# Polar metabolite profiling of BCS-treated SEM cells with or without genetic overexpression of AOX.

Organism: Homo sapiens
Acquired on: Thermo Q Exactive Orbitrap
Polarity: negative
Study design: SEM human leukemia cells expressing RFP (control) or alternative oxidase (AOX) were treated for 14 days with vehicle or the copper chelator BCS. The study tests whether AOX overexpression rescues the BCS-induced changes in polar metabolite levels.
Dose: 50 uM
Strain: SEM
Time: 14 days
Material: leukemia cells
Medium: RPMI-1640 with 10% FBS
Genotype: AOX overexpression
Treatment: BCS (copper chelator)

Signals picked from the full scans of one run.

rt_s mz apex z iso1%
233 186.957 6.5e6 - -
233 155.966 1.7e6 - -
235 122.991 2.6e7 - -
235 151.981 3.1e6 - -
236 258.010 2.6e6 - -
236 124.987 1.6e6 - -
237 395.167 1.9e6 - -
238 110.991 1.7e7 - -
238 394.930 3.1e6 - -
239 106.996 1.7e6 - -
240 258.003 2.1e6 - -
242 394.944 1.3e7 - -
242 257.959 4.0e6 - -
244 394.999 3.0e6 - -
244 394.762 1.9e6 - -
244 106.995 1.7e6 - -
245 123.994 2.6e6 - -
246 87.996 1.8e6 - -
248 124.994 7.2e6 - -
248 153.988 1.9e6 - -
249 140.982 1.0e7 - -
249 394.930 3.5e6 - -
251 151.981 5.0e6 - -
252 135.986 4.6e6 - -
252 156.959 2.0e6 - -
252 138.991 1.8e6 - -
252 201.001 1.8e6 - -
254 139.989 1.4e7 - -
255 257.872 3.7e6 - -
255 87.996 2.2e6 - -
255 111.994 2.1e6 - -
256 395.173 2.9e6 - -
256 394.896 2.7e6 - -
257 107.991 5.2e6 - -
257 106.996 2.3e6 - -
258 122.991 3.5e7 - -
258 198.002 1.8e6 - -
258 197.977 1.7e6 - -
258 138.968 1.7e6 - -
260 229.016 1.7e6 - -
261 257.869 4.0e6 - -
261 382.965 2.8e6 - -
261 153.988 2.4e6 - -
261 138.991 2.0e6 - -
263 112.987 1.7e6 - -
264 395.035 3.2e6 - -
264 262.988 2.2e6 - -
264 258.018 2.1e6 - -
264 258.093 4.5e6 - -
264 106.996 3.3e6 - -
264 87.996 2.8e6 - -
265 258.010 5.4e6 - -
265 258.097 2.0e6 - -
266 94.996 3.7e6 - -
266 153.988 2.1e6 - -
267 138.980 1.8e6 - -
268 110.991 2.5e7 - -
268 123.986 2.1e6 - -
268 138.002 2.1e6 - -
270 151.981 6.1e6 - -
270 106.995 3.2e6 - -
270 198.002 2.1e6 - -
271 139.989 1.7e7 - -
271 305.970 4.2e6 - -
271 258.086 2.4e6 - -
273 258.003 4.4e6 - -
273 257.963 5.9e6 - -
273 94.996 3.3e6 - -
273 395.182 2.5e6 - -
273 139.023 1.8e6 - -
274 258.010 5.8e6 - -
274 307.022 1.7e6 - -
274 153.988 2.0e6 - -
275 396.021 1.6e6 - -
276 394.744 2.2e6 - -
277 140.982 1.3e7 - -
277 229.959 4.6e6 - -
277 395.172 3.2e6 - -
277 124.987 2.1e6 - -
277 154.994 1.8e6 - -
277 812.923 1.6e6 - -
279 174.984 8.8e6 - -
279 87.996 3.3e6 - -
280 277.975 4.4e6 - -
280 394.881 1.7e6 - -
280 198.990 1.1e7 1 11
282 152.989 1.8e8 - -
282 139.989 1.9e7 - -
282 394.992 1.1e7 - -
282 135.986 4.4e6 - -
283 257.970 1.4e7 - -
283 259.984 2.3e8 - -
283 122.991 4.0e7 - -
283 257.967 1.6e7 - -
283 205.986 1.3e7 - -
283 197.977 2.0e6 - -
283 154.996 1.8e6 - -
284 307.022 1.6e6 - -
285 257.999 5.8e6 - -
286 303.974 3.6e7 1 15
286 184.022 1.9e6 - -
287 257.959 6.5e6 - -
287 262.985 2.4e6 - -
287 197.986 1.3e8 - -
287 169.992 1.2e8 1 7
287 275.979 4.3e7 - -
287 231.982 1.8e7 - -
287 154.985 9.0e6 - -
287 168.984 7.6e6 - -
287 87.996 3.3e6 - -
287 139.985 2.9e6 - -
287 232.993 2.3e6 - -
287 153.988 2.1e6 - -
287 188.984 1.7e6 - -
289 257.945 2.4e6 - -
289 395.914 1.8e6 - -
289 395.925 1.8e6 - -
289 110.991 2.8e7 1 7
289 196.979 1.5e7 - -
289 257.869 4.4e6 - -
290 394.944 2.1e7 - -
290 139.989 1.9e7 - -
290 244.973 6.1e6 - -
290 201.001 2.2e6 - -
292 172.023 7.2e6 - -
292 87.996 3.7e6 - -
292 262.988 2.8e6 - -
293 260.987 1.9e7 - -
293 261.980 1.8e7 - -
293 233.981 1.4e7 - -
293 394.930 6.1e6 - -
293 275.972 4.2e6 - -
293 394.763 3.5e6 - -
293 228.008 1.7e6 - -
294 257.953 6.8e6 - -
295 153.992 1.3e7 - -
296 257.959 5.7e6 - -
296 175.010 3.6e6 - -
296 212.984 2.6e6 - -
296 108.003 1.7e6 - -
296 335.016 1.6e6 - -
298 301.011 3.5e6 - -
298 201.021 2.6e6 - -
299 258.010 5.7e6 - -
299 258.003 3.9e6 - -
299 394.749 3.0e6 - -
299 307.022 1.7e6 - -
299 87.885 1.4e7 - -
299 189.992 2.2e6 - -
299 154.995 1.9e6 - -
301 257.995 1.6e7 - -
301 227.005 1.3e7 - -
301 351.978 1.3e7 1 17
301 151.981 6.0e6 - -
301 185.969 4.5e6 - -
301 106.996 2.5e6 - -
301 111.994 2.1e6 - -
301 197.480 1.7e6 - -
301 200.013 1.7e6 - -
302 352.970 7.6e6 - -
302 203.995 5.8e6 - -
304 273.976 4.1e7 - -
304 110.991 2.4e7 - -
304 232.973 1.7e7 - -
304 257.999 5.8e6 - -
304 394.999 5.2e6 - -
304 174.002 2.4e6 - -
304 134.007 2.3e6 - -
304 229.016 1.8e6 - -
305 394.944 2.5e7 - -
305 395.166 2.8e6 - -
305 262.983 2.6e6 - -
305 215.994 4.9e6 - -
305 171.015 3.7e6 - -
307 123.986 2.1e6 - -
307 138.002 1.8e6 - -
308 87.996 5.0e6 - -
308 204.979 4.8e6 - -
308 791.017 2.7e6 - -
308 205.974 2.0e6 - -
309 258.003 4.4e6 - -
309 151.980 7.1e6 - -
309 258.019 2.1e6 - -
309 112.987 1.7e6 - -
311 278.983 1.8e6 - -
311 110.991 2.3e7 - -
311 140.982 1.4e7 - -
311 213.992 1.1e7 - -
311 153.992 1.1e7 - -
311 217.986 6.5e6 - -
311 228.996 1.6e6 - -
312 257.959 5.1e6 - -
312 395.035 3.9e6 - -
312 256.973 4.2e6 - -
312 106.996 3.9e6 - -
312 138.991 2.5e6 - -
312 139.023 2.2e6 - -
312 88.107 1.9e6 - -
312 168.045 1.9e6 - -
312 206.990 1.8e6 - -
314 229.986 2.1e8 1 13
314 87.885 1.7e7 - -
314 245.981 8.2e6 - -
314 257.999 6.1e6 - -
314 308.990 5.4e6 - -
314 230.981 4.9e6 - -
314 261.973 2.8e6 - -
314 212.984 2.5e6 - -
314 790.866 2.2e6 - -
314 169.995 1.6e6 - -
315 139.989 2.0e7 1 7
315 226.008 4.1e6 - -
316 321.984 4.3e6 - -
318 350.975 8.0e7 - -
318 257.981 2.1e9 1 14
318 138.986 2.8e8 - -
318 200.017 1.7e7 - -
318 242.982 1.3e7 1 13
318 199.010 1.2e7 - -
318 171.987 7.4e6 - -
318 274.980 6.5e6 - -
318 228.978 3.5e6 - -
318 153.988 2.5e6 - -
318 795.940 2.5e6 - -
319 394.924 1.1e7 - -
320 394.992 1.3e7 - -
320 201.992 3.6e6 - -
320 120.999 2.4e6 - -
321 260.992 2.8e7 - -
321 394.944 2.4e7 - -
321 123.999 4.9e6 - -
321 212.017 1.8e6 - -
323 260.980 2.3e7 - -
323 216.979 4.8e6 - -
323 257.875 3.7e6 - -
324 395.914 2.3e6 - -
324 306.985 3.9e8 - -
324 122.991 3.8e7 - -
324 153.992 9.9e6 - -
324 199.982 7.6e6 - -
324 258.086 3.0e6 - -
324 202.987 2.0e6 - -
324 108.003 1.8e6 - -
324 111.994 1.7e6 - -
325 397.963 3.2e7 - -
325 257.959 5.4e6 - -
326 87.885 1.9e7 - -
326 87.883 4.9e6 - -
326 259.970 2.8e6 - -
326 234.985 1.6e6 - -
327 257.870 5.1e6 - -
327 106.996 2.9e6 - -
327 228.997 1.9e6 - -
327 188.984 1.6e6 - -
327 214.995 1.6e6 - -
328 395.008 8.8e6 - -
328 398.959 5.7e6 1 17
328 395.051 2.4e6 - -
328 232.993 3.4e6 - -
328 791.002 2.4e6 - -
328 164.989 2.1e6 - -
328 353.975 1.6e6 - -
330 262.988 2.9e6 - -
330 155.992 1.1e7 - -
330 795.940 3.4e6 - -
330 123.994 3.2e6 - -
330 212.984 2.3e6 - -
330 88.106 2.1e6 - -
330 352.981 1.8e6 - -
331 395.172 4.5e6 - -
331 396.021 2.1e6 - -
331 231.990 1.9e7 - -
331 107.991 5.4e6 - -
331 398.967 5.3e6 - -
331 162.002 3.6e6 - -
331 177.979 3.0e6 - -
331 791.017 3.0e6 - -
333 138.020 2.5e7 - -
333 276.987 1.5e7 - -
333 151.981 7.5e6 - -
333 153.988 2.3e6 - -
334 154.996 2.3e6 - -
335 258.010 5.8e6 - -
335 394.753 4.8e6 - -
335 261.206 2.1e6 - -
336 308.981 3.5e7 - -
336 87.885 2.2e7 - -
336 155.000 1.4e7 - -
336 98.743 5.1e6 - -
336 205.974 1.9e6 - -
337 394.965 2.4e9 1 17
337 790.942 4.4e8 1 35
337 87.996 6.8e6 - -
337 257.963 4.9e6 - -
337 277.995 4.3e6 - -
337 225.997 2.5e6 - -
337 184.961 2.1e6 - -
337 352.981 1.6e6 - -
337 206.990 1.6e6 - -
338 398.957 5.0e6 - -
339 309.984 4.8e6 - -
339 232.985 2.7e6 - -
339 88.107 2.3e6 - -
339 201.021 2.3e6 - -
339 198.002 2.0e6 - -
340 307.988 4.9e7 - -
340 395.169 4.7e6 - -
340 153.997 1.9e8 - -
340 261.995 4.8e6 - -
340 106.996 3.0e6 - -
340 139.023 2.1e6 - -
340 189.991 1.7e6 - -
341 257.959 5.8e6 - -
341 395.187 2.5e6 - -
341 258.099 1.7e6 - -
342 257.873 4.5e6 - -
342 124.987 1.7e6 - -
342 154.996 1.7e6 - -
343 258.003 3.1e6 - -
343 229.016 2.9e6 - -
345 202.987 1.7e6 - -
346 228.012 2.4e7 - -
346 758.970 7.2e6 1 38
346 272.002 6.6e6 - -
346 198.014 5.6e6 1 11
346 395.176 2.4e6 - -
346 258.093 2.1e6 - -
346 394.763 2.0e6 - -
347 269.039 3.7e6 1 19
349 181.992 9.3e6 1 8
349 138.002 5.1e6 - -
349 380.986 1.7e6 - -
350 367.006 2.0e6 - -
352 167.005 5.3e6 - -
352 80.965 2.6e6 - -
352 255.233 2.3e6 1 21
355 112.988 2.4e6 - -
355 94.980 2.2e6 - -
358 142.998 5.0e6 - -
361 85.029 2.9e6 - -
361 390.036 1.7e6 - -
362 145.014 2.2e6 - -
364 129.019 2.4e7 1 5
364 99.009 5.2e6 - -
364 111.009 5.1e6 - -
364 190.036 4.4e6 1 7
365 347.026 3.2e6 1 16
365 191.020 1.4e7 - -
365 173.009 1.2e7 1 6
365 391.033 6.8e6 1 15
365 130.087 4.5e6 1 7
365 137.104 2.7e6 - -
365 409.043 2.1e6 1 16
365 102.019 2.1e6 - -
367 142.998 7.7e6 1 5
368 233.030 6.4e6 1 8
368 147.030 5.7e6 - -
368 537.008 2.4e6 - -
370 138.020 9.3e6 - -
374 362.993 3.7e7 - -
374 275.013 3.3e7 - -
374 555.021 4.7e6 - -
380 89.024 8.9e6 - -
381 111.009 2.2e6 - -
384 726.996 7.3e6 1 33
384 276.016 4.0e6 - -
387 394.964 2.3e8 1 17
387 257.981 6.8e7 1 14
387 306.985 2.3e7 1 12
387 790.941 1.1e7 1 35
387 138.986 9.8e6 - -
387 152.989 9.8e6 - -
387 229.986 7.2e6 - -
387 169.992 6.3e6 - -
387 350.975 4.0e6 - -
387 122.991 1.6e6 - -
389 89.024 7.8e6 - -
392 363.996 5.5e6 - -
392 335.017 1.4e7 - -
392 245.015 3.4e6 1 11
395 394.965 2.9e8 1 17
395 257.981 7.9e7 1 13
395 306.985 2.9e7 1 12
395 790.941 1.9e7 1 35
395 152.989 1.2e7 - -
395 138.986 1.1e7 - -
395 229.986 7.6e6 - -
395 169.992 7.4e6 - -
395 350.975 4.2e6 1 15
395 260.992 2.4e6 1 16
395 122.991 2.0e6 - -
399 351.012 3.3e6 - -
399 336.020 2.1e6 - -
405 394.965 4.9e8 1 17
405 257.981 9.7e7 1 13
405 306.985 5.0e7 1 12
405 790.942 4.0e7 1 36
405 138.986 1.2e7 - -
405 152.988 1.0e7 - -
405 229.986 7.3e6 - -
